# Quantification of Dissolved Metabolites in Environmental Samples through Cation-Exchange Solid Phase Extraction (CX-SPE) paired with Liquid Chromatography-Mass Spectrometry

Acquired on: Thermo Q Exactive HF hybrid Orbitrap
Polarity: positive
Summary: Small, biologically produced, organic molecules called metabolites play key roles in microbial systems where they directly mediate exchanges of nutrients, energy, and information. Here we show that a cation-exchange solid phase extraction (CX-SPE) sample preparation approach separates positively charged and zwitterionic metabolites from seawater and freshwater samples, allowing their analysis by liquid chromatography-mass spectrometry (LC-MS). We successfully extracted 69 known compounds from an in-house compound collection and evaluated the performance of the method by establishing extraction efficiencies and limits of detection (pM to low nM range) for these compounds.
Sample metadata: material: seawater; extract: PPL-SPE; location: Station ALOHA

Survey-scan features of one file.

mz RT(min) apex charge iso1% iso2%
210.185 0.61 1.9e4 - - -
93.034 0.62 3.0e4 - - -
134.071 0.62 2.8e4 - - -
140.143 0.62 2.2e4 - - -
369.135 0.62 2.2e4 - - -
70.041 0.62 2.0e4 - - -
101.060 0.62 1.9e4 - - -
226.122 0.62 1.8e4 - - -
144.138 0.64 4.6e4 - - -
106.066 0.64 2.7e4 - - -
318.300 0.64 2.6e4 - - -
212.901 0.64 2.4e4 - - -
149.060 0.64 1.9e4 - - -
316.176 0.64 1.8e4 - - -
663.454 0.65 2.4e4 - - -
149.117 0.65 2.1e4 - - -
102.075 0.65 1.9e4 - - -
156.138 0.65 1.8e4 - - -
695.145 0.65 1.7e4 - - -
213.160 0.67 2.1e4 - - -
721.508 0.68 6.8e4 - - -
243.150 0.68 3.1e4 - - -
140.107 0.68 2.5e4 - - -
316.321 0.68 2.0e4 - - -
241.003 0.68 1.9e4 - - -
65.027 0.70 6.1e4 - - -
126.078 0.70 4.0e4 - - -
164.107 0.70 2.3e4 - - -
474.144 0.70 2.2e4 - - -
244.133 0.71 3.0e4 - - -
399.347 0.71 2.6e4 - - -
231.134 0.73 5.6e4 - - -
186.185 0.73 3.9e4 - - -
150.091 0.73 2.3e4 - - -
152.071 0.73 2.1e4 - - -
180.113 0.76 2.3e4 - - -
165.139 0.76 1.8e4 - - -
484.058 0.78 3.2e4 - - -
335.978 0.78 2.3e4 - - -
251.985 0.78 2.1e4 - - -
358.234 0.78 2.0e4 - - -
424.186 0.79 6.3e4 - - -
302.305 0.79 3.9e4 - - -
131.163 0.79 2.8e4 - - -
145.986 0.79 2.0e4 - - -
493.327 0.79 2.0e4 - - -
170.027 0.79 1.8e4 - - -
421.048 0.79 1.8e4 - - -
89.060 0.81 2.8e4 - - -
177.114 0.82 2.0e4 - - -
258.243 0.82 1.8e4 - - -
234.185 0.84 2.2e4 - - -
524.216 0.86 1.9e4 - - -
492.324 0.89 5.7e4 - - -
105.074 0.89 2.6e4 - - -
137.071 0.89 2.5e4 - - -
209.013 0.89 1.9e4 - - -
124.112 0.89 1.7e4 - - -
227.212 0.90 1.0e5 1 13 -
331.202 0.90 2.7e4 - - -
240.142 0.90 2.2e4 - - -
135.067 0.90 2.2e4 - - -
105.034 0.90 2.1e4 - - -
104.037 0.92 9.7e4 - - -
218.211 0.92 2.1e4 - - -
695.145 0.93 2.9e4 - - -
179.064 0.93 2.5e4 - - -
257.165 0.93 2.3e4 - - -
194.129 0.93 2.1e4 - - -
182.118 0.93 1.9e4 - - -
169.097 0.95 2.4e4 - - -
383.134 0.95 2.1e4 - - -
150.113 0.95 2.1e4 - - -
89.035 0.95 1.9e4 - - -
164.082 0.95 1.8e4 - - -
213.094 0.97 1.1e5 - - -
116.037 0.97 1.9e4 - - -
312.041 0.97 1.8e4 - - -
164.118 0.98 1.9e4 - - -
149.060 0.98 1.8e4 - - -
313.996 1.00 5.3e4 - - -
189.114 1.00 3.4e4 - - -
381.110 1.00 2.4e4 - - -
140.107 1.00 2.0e4 - - -
244.264 1.01 2.4e4 - - -
159.031 1.01 2.1e4 - - -
245.096 1.01 1.9e4 - - -
182.190 1.01 1.9e4 - - -
241.003 1.01 1.8e4 - - -
422.203 1.01 1.7e4 - - -
405.054 1.03 7.6e4 - - -
590.064 1.03 5.1e4 - - -
170.129 1.03 1.7e4 - - -
251.991 1.05 5.8e4 - - -
236.082 1.05 2.8e4 - - -
140.986 1.05 2.1e4 - - -
258.243 1.05 2.0e4 - - -
115.051 1.05 1.8e4 - - -
223.977 1.06 6.5e4 - - -
294.033 1.06 3.9e4 - - -
